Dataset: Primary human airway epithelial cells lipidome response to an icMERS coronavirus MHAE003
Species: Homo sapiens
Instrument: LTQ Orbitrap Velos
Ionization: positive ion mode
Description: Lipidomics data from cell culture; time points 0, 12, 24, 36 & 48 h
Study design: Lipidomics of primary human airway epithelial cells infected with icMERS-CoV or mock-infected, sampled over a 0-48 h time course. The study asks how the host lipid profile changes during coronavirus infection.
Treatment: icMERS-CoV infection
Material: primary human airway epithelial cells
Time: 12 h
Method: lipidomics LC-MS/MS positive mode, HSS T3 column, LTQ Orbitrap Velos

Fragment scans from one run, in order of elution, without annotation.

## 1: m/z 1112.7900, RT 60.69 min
{"masses": [309.3704, 507.4317, 552.6704, 613.7465, 624.7858, 657.7012, 774.8309, 942.1296, 1037.1458, 1095.1991], "heights": [59, 27, 22, 26, 25, 22, 51, 25, 30, 100]}

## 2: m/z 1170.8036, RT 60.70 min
{"masses": [626.7607, 667.0221, 685.3340, 846.9524, 1009.1365, 1090.2169, 1113.4192, 1147.6444, 1152.7736, 1153.3827], "heights": [37, 37, 44, 69, 100, 54, 31, 32, 55, 34]}

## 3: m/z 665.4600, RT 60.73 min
{"masses": [552.5352, 553.5204, 607.7112, 608.6415, 609.5402, 610.2557], "heights": [7, 4, 11, 100, 59, 4]}

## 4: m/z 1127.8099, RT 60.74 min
{"masses": [522.5691, 549.7032, 551.5685, 817.8718, 945.0790, 987.2273, 1016.0994, 1068.0009, 1109.9716, 1111.2009], "heights": [48, 49, 37, 43, 41, 46, 39, 39, 100, 79]}

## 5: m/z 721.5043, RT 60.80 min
{"masses": [184.0960, 185.1889, 371.3569, 479.6528, 579.8544, 580.8073, 663.6886, 675.8182, 703.3149, 704.9381], "heights": [100, 10, 9, 6, 8, 13, 15, 11, 8, 6]}

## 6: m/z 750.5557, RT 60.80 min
{"masses": [184.2085, 185.0972, 609.7501, 649.7098, 663.7184, 674.9210, 687.8850, 707.7578, 732.9274, 733.9183], "heights": [14, 7, 13, 10, 100, 10, 10, 94, 18, 8]}

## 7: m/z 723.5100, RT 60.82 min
{"masses": [184.1498, 622.6819, 664.7838, 667.7817, 677.8086, 678.6860, 679.9623, 704.9119, 705.9435, 706.7129], "heights": [33, 35, 72, 47, 55, 65, 30, 29, 100, 30]}

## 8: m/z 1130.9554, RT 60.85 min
{"masses": [292.3154, 614.9741, 626.8938, 628.9946, 643.7791, 644.8849, 807.0242, 969.0894, 1015.7592, 1095.1981], "heights": [23, 6, 89, 11, 8, 100, 59, 58, 7, 6]}

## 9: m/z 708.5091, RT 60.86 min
{"masses": [184.0728, 185.0766, 251.1381, 439.1986, 495.2646, 551.3272, 607.3898, 663.4524], "heights": [22, 5, 4, 9, 55, 100, 75, 20]}

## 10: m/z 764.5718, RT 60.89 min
{"masses": [184.1581, 579.7874, 663.7173, 664.6735, 665.6685, 706.9078, 721.8143, 746.9062], "heights": [13, 9, 36, 40, 100, 13, 10, 6]}

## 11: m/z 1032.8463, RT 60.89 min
{"masses": [552.8086, 565.8523, 603.9590, 663.1830, 694.9333, 919.2715, 974.0250, 976.8275, 1000.2271, 1015.2357], "heights": [25, 22, 34, 20, 19, 19, 19, 19, 22, 100]}

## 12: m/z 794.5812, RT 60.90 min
{"masses": [120.9658, 146.9812, 164.0079, 184.0728, 439.1859, 551.3196, 631.5635, 653.5461, 735.5292, 751.5276], "heights": [49, 29, 95, 100, 14, 10, 80, 86, 21, 13]}

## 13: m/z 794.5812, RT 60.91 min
{"masses": [184.2285, 608.0414, 609.8913, 639.8138, 653.8870, 671.0071, 671.8920, 735.7542, 751.7384, 776.8584], "heights": [5, 5, 6, 7, 75, 6, 7, 75, 100, 18]}

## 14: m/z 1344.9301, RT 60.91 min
{"masses": [407.3183, 657.8502, 733.1052, 965.1011, 1054.1957, 1282.7104, 1289.0753, 1311.6488, 1320.3094, 1327.3628], "heights": [33, 36, 23, 42, 45, 24, 24, 25, 31, 100]}

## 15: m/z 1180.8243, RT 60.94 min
{"masses": [297.8051, 694.9644, 804.8138, 857.1127, 899.0421, 1019.0784, 1019.9119, 1083.0081, 1163.3262, 1164.0074], "heights": [29, 100, 25, 66, 26, 47, 20, 25, 41, 27]}

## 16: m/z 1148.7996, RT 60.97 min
{"masses": [404.7561, 759.3281, 917.0679, 987.1892, 1021.1722, 1036.2140, 1036.9679, 1092.6622, 1113.4031, 1119.2020], "heights": [39, 29, 18, 100, 15, 14, 14, 16, 24, 27]}

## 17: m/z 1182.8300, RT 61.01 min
{"masses": [498.5023, 543.3473, 578.6052, 694.9748, 772.9498, 943.8236, 1021.2383, 1035.2358, 1123.2861, 1165.3306], "heights": [37, 39, 43, 39, 41, 25, 84, 23, 58, 100]}

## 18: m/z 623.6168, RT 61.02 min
{"masses": [563.5433, 565.7225, 567.4424, 604.8007, 605.8677, 606.7771], "heights": [4, 100, 58, 37, 57, 15]}

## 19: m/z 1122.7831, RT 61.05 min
{"masses": [442.3398, 520.6000, 605.7797, 628.7100, 630.8422, 636.8908, 645.1665, 654.4514, 751.1165, 1105.1926], "heights": [32, 72, 53, 34, 41, 54, 35, 32, 43, 100]}

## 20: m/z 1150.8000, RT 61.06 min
{"masses": [285.3450, 461.5613, 661.9227, 698.9363, 733.8756, 855.0563, 991.4108, 1039.2452, 1063.3301, 1133.3348], "heights": [21, 22, 21, 21, 28, 25, 23, 24, 31, 100]}

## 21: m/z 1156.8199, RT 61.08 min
{"masses": [653.0422, 668.9935, 670.9639, 831.5200, 995.0798, 1045.2858, 1097.2083, 1114.2192, 1121.2922, 1138.9326], "heights": [17, 51, 35, 22, 100, 21, 17, 16, 16, 42]}

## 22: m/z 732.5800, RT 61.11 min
{"masses": [184.0728, 339.2888, 340.2922, 341.2944, 367.3199, 368.3231, 369.3257], "heights": [100, 9, 14, 7, 12, 23, 15]}

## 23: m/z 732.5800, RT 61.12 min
{"masses": [184.1657, 364.4269, 365.4109, 366.4185, 368.4540, 392.4689, 393.4469, 394.4471, 713.8081, 714.8344], "heights": [14, 100, 94, 24, 35, 57, 69, 20, 43, 28]}

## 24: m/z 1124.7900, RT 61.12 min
{"masses": [489.5377, 522.6507, 656.9957, 758.3757, 869.1371, 885.0323, 938.1998, 1009.3516, 1106.4271, 1108.0217], "heights": [36, 53, 38, 48, 37, 55, 39, 57, 40, 100]}

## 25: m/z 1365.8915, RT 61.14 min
{"masses": [761.5371, 771.0138, 983.2826, 1000.1687, 1047.9269, 1145.1404, 1163.4387, 1204.1594, 1305.3962, 1348.1963], "heights": [26, 24, 34, 33, 24, 36, 74, 24, 39, 100]}

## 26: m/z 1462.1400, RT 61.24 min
{"masses": [392.4476, 393.4720, 589.8353, 590.6749, 591.7046, 730.7785, 731.9246, 732.7694, 982.0942, 983.1824], "heights": [30, 21, 12, 14, 11, 49, 100, 42, 15, 27]}

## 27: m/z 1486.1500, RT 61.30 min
{"masses": [367.4442, 390.3411, 392.3705, 589.7457, 615.8282, 730.7117, 755.9449, 756.8107, 979.1621, 1007.1550], "heights": [12, 22, 22, 10, 16, 47, 11, 100, 14, 17]}

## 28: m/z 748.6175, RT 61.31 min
{"masses": [184.1363, 184.7782, 607.7908, 730.9110], "heights": [100, 15, 12, 4]}

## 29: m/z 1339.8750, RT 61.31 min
{"masses": [604.7664, 772.9908, 774.0433, 809.0063, 813.1356, 972.4349, 992.3810, 1137.0625, 1280.8135, 1315.2432], "heights": [33, 100, 39, 24, 30, 27, 29, 65, 62, 58]}

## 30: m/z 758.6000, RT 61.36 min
{"masses": [184.1418, 390.4633, 391.4608, 392.4533, 418.4611, 419.5068, 420.4719, 617.8246, 739.9055, 740.8690], "heights": [28, 67, 100, 51, 19, 33, 19, 12, 16, 47]}

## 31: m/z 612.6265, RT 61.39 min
{"masses": [436.7158, 482.6711, 496.6773, 510.7077, 538.7821, 552.7939, 566.7919, 578.8530, 594.8159, 595.5107], "heights": [6, 14, 9, 6, 6, 6, 6, 7, 100, 7]}

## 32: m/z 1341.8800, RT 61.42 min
{"masses": [737.0881, 746.0522, 746.8881, 773.9755, 774.8892, 947.9058, 991.2297, 1051.2008, 1267.8719, 1324.6444], "heights": [16, 13, 28, 14, 100, 15, 20, 27, 18, 50]}

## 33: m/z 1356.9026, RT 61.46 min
{"masses": [494.4525, 697.9336, 760.7668, 788.9376, 789.9055, 790.7180, 1051.2278, 1245.4734, 1340.4067, 1356.9141], "heights": [16, 20, 16, 100, 77, 20, 13, 18, 26, 18]}

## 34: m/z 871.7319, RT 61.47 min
{"masses": [685.9503, 686.8691, 688.0352, 812.9449, 853.9901], "heights": [8, 100, 4, 4, 14]}

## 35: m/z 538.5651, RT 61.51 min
{"masses": [149.0447, 183.1739, 239.2363, 267.2675, 283.0482, 299.0608, 301.0579, 417.0333, 508.5439, 520.5424], "heights": [6, 9, 100, 99, 6, 7, 9, 5, 10, 19]}

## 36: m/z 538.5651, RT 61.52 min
{"masses": [281.3034, 282.3239, 283.1800, 480.7140, 503.6990, 505.1471, 508.7649, 519.7199, 520.7498, 521.3948], "heights": [7, 8, 7, 10, 38, 26, 16, 10, 100, 86]}

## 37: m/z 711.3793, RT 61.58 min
{"masses": [340.1765, 577.7419, 590.8055, 612.8801, 655.7222, 665.7828, 666.7321, 692.9502, 693.9928, 694.6179], "heights": [34, 11, 16, 28, 23, 28, 12, 69, 100, 53]}

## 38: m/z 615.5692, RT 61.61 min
{"masses": [469.6913, 470.6686, 484.7007, 557.6585, 559.6838, 579.7355, 580.8093, 596.8610, 597.8201, 598.7750], "heights": [7, 7, 6, 10, 9, 7, 6, 86, 100, 8]}

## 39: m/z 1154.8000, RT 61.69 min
{"masses": [408.4717, 424.4114, 595.5285, 669.0698, 855.3291, 899.1793, 993.1101, 1121.2931, 1137.3683, 1138.6592], "heights": [16, 31, 16, 51, 23, 28, 77, 51, 100, 74]}

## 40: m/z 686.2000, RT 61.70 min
{"masses": [221.0835, 355.0688, 356.0692, 357.0663, 359.0273, 360.0279, 361.0248, 429.0873, 430.0880, 431.0855], "heights": [59, 77, 48, 78, 100, 65, 99, 53, 47, 94]}

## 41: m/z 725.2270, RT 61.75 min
{"masses": [386.4364, 578.7451, 627.8037, 666.9075, 669.7062, 681.7177, 682.7156, 706.9545, 707.8566, 708.6456], "heights": [15, 15, 18, 22, 100, 63, 27, 48, 61, 13]}

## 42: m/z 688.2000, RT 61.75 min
{"masses": [149.0443, 221.0836, 343.0138, 357.0662, 359.0306, 360.0282, 361.0247, 362.0245, 363.0223, 431.0857], "heights": [34, 30, 39, 55, 34, 34, 100, 40, 37, 30]}

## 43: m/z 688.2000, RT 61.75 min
{"masses": [343.1475, 355.2376, 357.2402, 358.2373, 359.2451, 429.2734, 430.2619, 431.2420, 432.2238, 433.2332], "heights": [16, 7, 19, 11, 9, 14, 29, 100, 63, 76]}

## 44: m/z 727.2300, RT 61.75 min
{"masses": [364.3949, 388.2497, 390.4765, 595.9211, 596.9303, 627.8458, 628.7922, 683.6528, 708.8650, 709.8121], "heights": [79, 20, 44, 20, 33, 100, 31, 11, 25, 38]}

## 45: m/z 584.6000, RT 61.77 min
{"masses": [357.1523, 565.8824, 566.8317, 567.7503], "heights": [5, 4, 100, 6]}

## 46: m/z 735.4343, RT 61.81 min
{"masses": [184.2346, 322.2027, 593.8362, 594.8224, 615.8323, 637.8346, 689.6848, 690.7344, 717.0046, 718.4330], "heights": [72, 47, 55, 10, 10, 29, 34, 23, 18, 100]}

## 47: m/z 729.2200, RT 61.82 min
{"masses": [95.0851, 292.2990, 337.2739, 339.2883, 340.2918, 365.3031, 366.3079, 390.2763, 391.2809, 597.6376], "heights": [7, 4, 6, 100, 33, 17, 5, 13, 6, 6]}

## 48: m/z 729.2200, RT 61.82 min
{"masses": [364.4286, 390.4459, 391.4502, 392.4158, 597.8586, 613.0005, 710.7942, 711.9550], "heights": [20, 100, 27, 9, 9, 9, 23, 17]}

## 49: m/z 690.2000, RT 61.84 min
{"masses": [358.2554, 359.3610, 430.3176, 431.3021, 432.2807, 433.2755, 434.2553, 435.2660, 633.6961, 634.6973], "heights": [9, 11, 10, 33, 43, 78, 41, 29, 100, 62]}

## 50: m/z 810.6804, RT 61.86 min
{"masses": [146.9813, 184.0728, 207.9978, 264.2681, 605.5472, 626.5823, 627.5878, 751.5814], "heights": [38, 47, 11, 5, 8, 14, 100, 43]}

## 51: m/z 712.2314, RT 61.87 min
{"masses": [266.2834, 294.3145, 295.3179, 352.3932, 610.5484], "heights": [23, 100, 17, 8, 7]}

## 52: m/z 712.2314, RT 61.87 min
{"masses": [581.9143, 595.8727, 610.7401, 656.7507, 657.7827, 667.9204, 676.9208, 677.9061, 694.9342, 695.9373], "heights": [21, 20, 20, 22, 22, 31, 100, 50, 75, 75]}

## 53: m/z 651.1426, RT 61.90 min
{"masses": [221.2782, 355.3589, 429.2762, 592.7961, 594.7296, 595.6484, 614.8590, 615.7823, 632.8684, 633.8417], "heights": [10, 12, 13, 15, 13, 20, 10, 9, 100, 66]}

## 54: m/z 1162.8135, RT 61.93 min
{"masses": [656.8180, 657.8900, 658.8813, 674.9218, 675.9197, 676.8458, 994.0364, 1000.2068, 1001.0709, 1145.2639], "heights": [30, 65, 33, 56, 47, 100, 27, 31, 65, 76]}

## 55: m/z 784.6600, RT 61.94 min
{"masses": [184.1090, 390.4117, 391.3975, 392.3970, 393.4502, 394.4593, 395.4818, 419.4370, 643.7860, 766.8661], "heights": [12, 72, 100, 49, 22, 33, 21, 13, 22, 59]}

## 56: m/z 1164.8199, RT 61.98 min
{"masses": [561.7313, 605.9333, 660.7402, 678.9548, 823.7729, 1003.1266, 1010.2811, 1023.9230, 1079.2107, 1147.5854], "heights": [77, 58, 65, 63, 65, 100, 61, 68, 92, 64]}

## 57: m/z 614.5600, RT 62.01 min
{"masses": [264.2672, 265.2718, 353.3951, 371.3697, 381.4275, 399.4016, 426.4298, 427.4324, 428.4352, 595.6196], "heights": [34, 30, 33, 30, 51, 62, 31, 100, 32, 44]}

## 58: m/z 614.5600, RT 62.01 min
{"masses": [314.3589, 340.4120, 426.6681, 455.6593, 469.7277, 483.6630, 579.8295, 595.8002, 596.7782, 597.7200], "heights": [8, 10, 16, 18, 13, 13, 33, 100, 65, 28]}

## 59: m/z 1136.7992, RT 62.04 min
{"masses": [560.6581, 630.8308, 631.9121, 632.8151, 649.0197, 650.0497, 650.9207, 701.0330, 974.9120, 1119.2736], "heights": [24, 45, 52, 79, 18, 71, 100, 17, 79, 55]}

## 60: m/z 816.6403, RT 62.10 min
{"masses": [184.1804, 185.1851, 631.7775, 632.8242, 655.8973, 799.9557], "heights": [100, 15, 4, 50, 9, 10]}

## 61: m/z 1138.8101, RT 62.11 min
{"masses": [539.4496, 649.7374, 650.9690, 712.6931, 800.8817, 821.0114, 858.2213, 899.2006, 941.1344, 1121.2078], "heights": [29, 36, 32, 57, 30, 29, 32, 33, 58, 100]}

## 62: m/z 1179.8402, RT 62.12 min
{"masses": [563.9233, 790.7657, 798.0067, 818.6484, 839.1667, 901.3390, 1025.3932, 1107.2382, 1163.5165, 1164.4651], "heights": [52, 46, 49, 100, 54, 46, 58, 47, 82, 56]}

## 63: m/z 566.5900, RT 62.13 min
{"masses": [267.2677, 300.3261, 537.5786, 548.5759, 566.5845], "heights": [32, 2, 2, 4, 100]}

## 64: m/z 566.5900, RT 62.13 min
{"masses": [439.3551, 440.3965, 509.6145, 510.5415, 520.7814, 537.8157, 538.8521, 547.8234, 548.8058, 549.7397], "heights": [7, 7, 7, 14, 5, 21, 7, 10, 100, 16]}

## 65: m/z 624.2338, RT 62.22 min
{"masses": [149.0445, 167.0551, 221.0837, 225.0424, 239.0942, 281.0505, 295.1023, 299.0610, 355.0687, 369.1207], "heights": [54, 19, 99, 100, 66, 23, 40, 44, 9, 11]}

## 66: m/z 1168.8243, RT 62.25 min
{"masses": [566.4376, 632.9492, 658.7741, 683.0021, 915.3218, 926.6843, 1007.0421, 1088.2213, 1109.0791, 1151.1086], "heights": [24, 17, 16, 70, 17, 23, 79, 100, 40, 82]}

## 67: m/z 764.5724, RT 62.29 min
{"masses": [184.1730, 467.6667, 491.6630, 493.6768, 575.7307, 579.7734, 729.7946, 746.1810, 746.9829, 747.8857], "heights": [100, 58, 100, 21, 38, 75, 26, 32, 53, 29]}

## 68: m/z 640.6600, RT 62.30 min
{"masses": [450.7482, 464.7087, 482.7019, 496.6968, 510.7159, 524.7541, 538.7537, 605.8036, 622.8913, 623.7798], "heights": [10, 15, 16, 33, 30, 21, 10, 11, 100, 14]}

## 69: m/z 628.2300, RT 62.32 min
{"masses": [149.0444, 151.0412, 221.0836, 222.0837, 223.0799, 225.0423, 227.0384, 239.0938, 241.0908, 301.0579], "heights": [73, 46, 85, 43, 100, 79, 80, 54, 61, 42]}

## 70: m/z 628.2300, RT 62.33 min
{"masses": [221.1678, 223.2079, 295.1955, 296.1746, 297.1894, 371.2305, 372.2555, 373.2480, 609.8147, 611.2535], "heights": [17, 17, 11, 12, 28, 27, 14, 15, 27, 100]}

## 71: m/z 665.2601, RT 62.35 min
{"masses": [552.5415, 553.5289, 607.5298, 608.6319, 609.6210, 617.8969, 618.8933, 629.8038, 646.8422, 647.8606], "heights": [14, 8, 14, 100, 57, 44, 12, 8, 51, 37]}

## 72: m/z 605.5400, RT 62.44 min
{"masses": [135.1757, 267.3330, 339.4096, 530.6841, 531.6811, 548.7150, 549.6636, 574.7605, 586.8051, 587.7939], "heights": [9, 23, 13, 28, 15, 12, 19, 11, 100, 70]}

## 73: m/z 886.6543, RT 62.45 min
{"masses": [246.2231, 701.9052, 731.8230, 745.9304, 773.9862, 775.0283, 799.9318, 827.9413, 868.1981, 869.0718], "heights": [33, 64, 13, 33, 23, 28, 48, 25, 41, 100]}

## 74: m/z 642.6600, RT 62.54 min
{"masses": [296.3303, 297.3340, 469.4797, 470.4831, 484.4986, 498.5146, 512.5291, 526.5458, 540.5609, 624.6547], "heights": [61, 100, 64, 68, 71, 64, 66, 69, 61, 81]}

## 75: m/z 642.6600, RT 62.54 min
{"masses": [469.7020, 483.7025, 484.7903, 497.7421, 511.7650, 525.7672, 539.7816, 540.7906, 623.9289, 624.8931], "heights": [19, 21, 15, 18, 14, 15, 18, 14, 91, 100]}

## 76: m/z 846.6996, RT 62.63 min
{"masses": [184.0730, 185.0766, 186.0773, 661.6047, 705.5724, 787.5605], "heights": [100, 21, 14, 13, 4, 6]}

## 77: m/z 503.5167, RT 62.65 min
{"masses": [109.0870, 123.1278, 132.1727, 149.1369, 167.1893, 191.2185, 446.6588, 484.7484, 485.6714, 486.4340], "heights": [5, 7, 6, 5, 16, 13, 5, 8, 100, 10]}

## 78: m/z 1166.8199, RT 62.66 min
{"masses": [605.0841, 648.6838, 678.8195, 780.9017, 1005.0021, 1010.8760, 1055.3346, 1108.4955, 1132.2565, 1149.2958], "heights": [100, 60, 67, 56, 94, 71, 65, 53, 54, 93]}

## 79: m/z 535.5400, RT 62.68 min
{"masses": [137.1729, 493.6776, 499.6853, 516.7297, 517.7098, 518.7068], "heights": [5, 7, 22, 13, 100, 6]}

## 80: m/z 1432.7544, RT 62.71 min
{"masses": [381.2711, 627.6394, 746.7728, 823.0355, 846.6919, 991.7964, 1067.7102, 1164.0438, 1229.3042, 1319.4805], "heights": [47, 48, 94, 69, 61, 59, 72, 100, 82, 71]}

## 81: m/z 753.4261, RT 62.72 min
{"masses": [473.4647, 628.8438, 629.8436, 694.7109, 696.8531, 697.8103, 709.8499, 710.7897, 734.9976, 735.8556], "heights": [18, 100, 71, 11, 31, 37, 82, 49, 23, 63]}

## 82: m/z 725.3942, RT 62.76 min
{"masses": [340.1242, 352.1798, 706.3152, 707.7408, 708.6130], "heights": [46, 11, 5, 41, 100]}

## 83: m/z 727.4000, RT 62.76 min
{"masses": [340.2090, 341.1854, 342.1335, 350.8000, 364.4343, 670.7406, 671.8699, 709.3938, 710.4597], "heights": [32, 17, 32, 5, 5, 6, 7, 38, 100]}

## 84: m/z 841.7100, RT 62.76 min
{"masses": [184.1172, 185.0571, 656.8730, 782.8480, 783.9438, 823.9301], "heights": [100, 5, 8, 10, 5, 16]}

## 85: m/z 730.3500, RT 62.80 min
{"masses": [95.0855, 123.1167, 184.0727, 294.3129, 339.2885, 340.2931, 364.2604, 367.3194, 392.2907, 730.3482], "heights": [5, 4, 26, 5, 100, 10, 4, 21, 13, 29]}

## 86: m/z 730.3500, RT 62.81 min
{"masses": [364.4360, 367.4313, 390.4505, 392.4559, 393.1917, 711.9701, 712.8303], "heights": [27, 9, 12, 100, 7, 13, 26]}

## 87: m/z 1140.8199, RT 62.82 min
{"masses": [528.4802, 582.8474, 654.9014, 816.8378, 985.3032, 1081.2533, 1097.3802, 1105.2100, 1111.3914, 1123.3494], "heights": [44, 54, 66, 37, 33, 60, 46, 39, 34, 100]}

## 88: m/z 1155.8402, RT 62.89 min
{"masses": [553.4418, 790.1060, 836.2611, 935.9117, 968.3170, 1045.1919, 1096.3668, 1138.2731, 1139.2500, 1147.0558], "heights": [37, 38, 45, 40, 43, 48, 46, 100, 53, 41]}

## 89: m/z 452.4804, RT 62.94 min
{"masses": [185.1286, 317.3362, 321.3332, 368.6650, 391.7448, 416.6505, 423.7662, 424.7106, 435.4655, 436.0862], "heights": [5, 9, 5, 19, 5, 18, 5, 10, 100, 4]}

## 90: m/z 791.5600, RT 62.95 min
{"masses": [184.1847, 185.2042, 605.7642, 606.7499, 650.9397, 667.8179, 773.9886], "heights": [15, 4, 9, 100, 8, 11, 5]}

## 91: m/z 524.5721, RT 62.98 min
{"masses": [489.7395, 505.7603, 506.7288, 507.6788], "heights": [6, 5, 100, 15]}

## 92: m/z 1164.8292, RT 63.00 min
{"masses": [588.8276, 660.8358, 678.9256, 841.0211, 1001.1332, 1001.9930, 1003.1051, 1091.4783, 1147.2378, 1148.1779], "heights": [15, 33, 100, 13, 14, 53, 62, 16, 29, 17]}

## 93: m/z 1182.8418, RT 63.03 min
{"masses": [596.6455, 697.0701, 792.7231, 819.1245, 832.7032, 840.9091, 1062.1116, 1071.1678, 1147.3882, 1165.3629], "heights": [21, 49, 21, 19, 19, 32, 26, 22, 48, 100]}

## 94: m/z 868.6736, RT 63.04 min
{"masses": [184.0845, 661.8302, 683.8207, 755.9003, 756.8649, 781.8344, 808.9327, 809.9243, 850.0629, 850.9915], "heights": [100, 6, 50, 4, 4, 9, 11, 6, 5, 11]}

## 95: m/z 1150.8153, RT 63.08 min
{"masses": [501.5924, 521.6375, 547.6489, 548.5745, 646.9338, 661.7839, 665.0619, 1019.6177, 1117.5166, 1133.3843], "heights": [35, 23, 37, 100, 46, 18, 32, 24, 18, 41]}

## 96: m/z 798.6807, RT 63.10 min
{"masses": [184.1024, 459.5464, 618.8890, 657.7975, 738.8303, 739.8632, 780.9354, 781.7937], "heights": [39, 11, 6, 100, 5, 33, 37, 4]}

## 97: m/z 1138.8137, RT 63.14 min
{"masses": [515.4180, 533.4918, 534.4976, 626.7861, 634.9404, 652.9341, 694.9071, 834.6949, 1107.3983, 1121.3364], "heights": [41, 58, 48, 73, 33, 100, 50, 41, 38, 53]}

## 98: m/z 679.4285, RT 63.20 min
{"masses": [567.4725, 623.5375, 624.3094, 660.8785, 661.8597], "heights": [30, 100, 5, 7, 7]}

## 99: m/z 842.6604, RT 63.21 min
{"masses": [184.1535, 185.1546, 657.7871, 658.8304, 825.0193, 826.0402], "heights": [100, 12, 9, 81, 5, 12]}

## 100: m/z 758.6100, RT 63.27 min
{"masses": [184.1582, 364.4178, 365.2530, 392.4671, 641.8981, 740.8647], "heights": [8, 100, 5, 28, 5, 24]}

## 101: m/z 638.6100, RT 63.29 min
{"masses": [267.2676, 281.2468, 282.2501, 283.2637, 311.2932, 323.3298, 396.3822, 440.4460, 604.6383, 620.6283], "heights": [100, 65, 70, 63, 41, 99, 50, 32, 68, 70]}

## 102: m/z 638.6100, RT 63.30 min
{"masses": [440.6841, 564.8130, 603.8571, 604.8983, 619.9390, 620.9064, 621.8044], "heights": [6, 5, 7, 29, 11, 100, 10]}

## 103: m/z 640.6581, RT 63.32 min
{"masses": [450.6953, 496.7102, 510.7194, 580.8333, 594.8546, 604.8528, 622.8716], "heights": [4, 10, 6, 6, 7, 6, 100]}

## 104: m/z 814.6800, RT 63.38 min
{"masses": [184.1058, 185.1349, 629.7145, 673.8243, 796.9994], "heights": [67, 10, 33, 100, 15]}

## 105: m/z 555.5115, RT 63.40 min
{"masses": [145.0856, 173.1913, 201.2238, 201.8538, 497.7273, 499.5889, 520.7162, 536.8490, 537.7895, 538.8311], "heights": [8, 35, 100, 17, 4, 25, 8, 13, 27, 16]}

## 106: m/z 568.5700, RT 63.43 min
{"masses": [267.2675, 268.2709, 269.2741, 296.3295, 300.3251, 301.3288, 532.5421, 534.5593], "heights": [95, 100, 14, 10, 9, 4, 5, 34]}

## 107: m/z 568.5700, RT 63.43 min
{"masses": [532.7817, 533.4888, 534.7906, 550.7990], "heights": [100, 5, 22, 19]}

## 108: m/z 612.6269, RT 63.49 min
{"masses": [355.3004, 356.3591, 357.2158, 556.6469, 576.8607, 577.7647, 578.8629, 593.8506, 594.8374, 595.8195], "heights": [11, 17, 23, 9, 7, 6, 22, 6, 100, 7]}

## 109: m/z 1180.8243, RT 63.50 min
{"masses": [578.5745, 579.6785, 801.6985, 843.0367, 911.1899, 1093.3550, 1095.9481, 1122.0031, 1149.2919, 1163.3011], "heights": [55, 25, 24, 28, 32, 48, 27, 24, 69, 100]}

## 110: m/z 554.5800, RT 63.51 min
{"masses": [106.9104, 201.1267, 219.1382, 296.3290, 297.3332, 300.3257, 490.5419, 506.5612, 535.6013, 554.5778], "heights": [2, 26, 3, 6, 7, 3, 3, 3, 5, 100]}

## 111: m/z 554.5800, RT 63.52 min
{"masses": [145.1738, 219.2055, 479.7055, 498.6988, 501.7695, 518.9277, 519.7540, 535.7988, 536.7936, 537.7834], "heights": [10, 11, 11, 8, 11, 6, 34, 30, 45, 100]}

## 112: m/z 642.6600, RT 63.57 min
{"masses": [437.6801, 482.7073, 483.6943, 484.6854, 497.7073, 582.8151, 595.8702, 596.8666, 623.9031, 624.8790], "heights": [13, 8, 28, 17, 9, 7, 11, 8, 100, 88]}

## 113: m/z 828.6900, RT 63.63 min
{"masses": [184.0729, 185.0765], "heights": [100, 11]}

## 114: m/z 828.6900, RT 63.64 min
{"masses": [184.1379, 185.0976, 643.8562, 666.9064, 686.9510, 687.9172, 769.8582, 770.9850, 785.7330, 810.9165], "heights": [100, 17, 21, 9, 9, 60, 17, 5, 7, 51]}

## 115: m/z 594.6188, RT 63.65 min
{"masses": [297.1172, 576.8786, 577.8918], "heights": [11, 100, 84]}

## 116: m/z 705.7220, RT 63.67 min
{"masses": [184.0923, 564.8051, 579.5529, 647.9024, 649.6295, 669.8872, 673.9468, 686.9700, 687.8718, 688.9954], "heights": [27, 14, 12, 12, 38, 15, 15, 36, 100, 17]}

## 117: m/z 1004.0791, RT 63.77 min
{"masses": [496.7194, 497.7794, 508.7029, 665.6715, 863.9769, 944.0585, 946.1532, 968.6162, 985.9852, 986.8179], "heights": [100, 6, 99, 5, 7, 9, 7, 7, 34, 6]}

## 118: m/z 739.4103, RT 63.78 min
{"masses": [340.1184, 347.4166, 608.9004, 619.7878, 640.8529, 682.7762, 683.7330, 720.9307, 722.0223, 722.6382], "heights": [41, 64, 14, 16, 14, 21, 36, 51, 100, 83]}
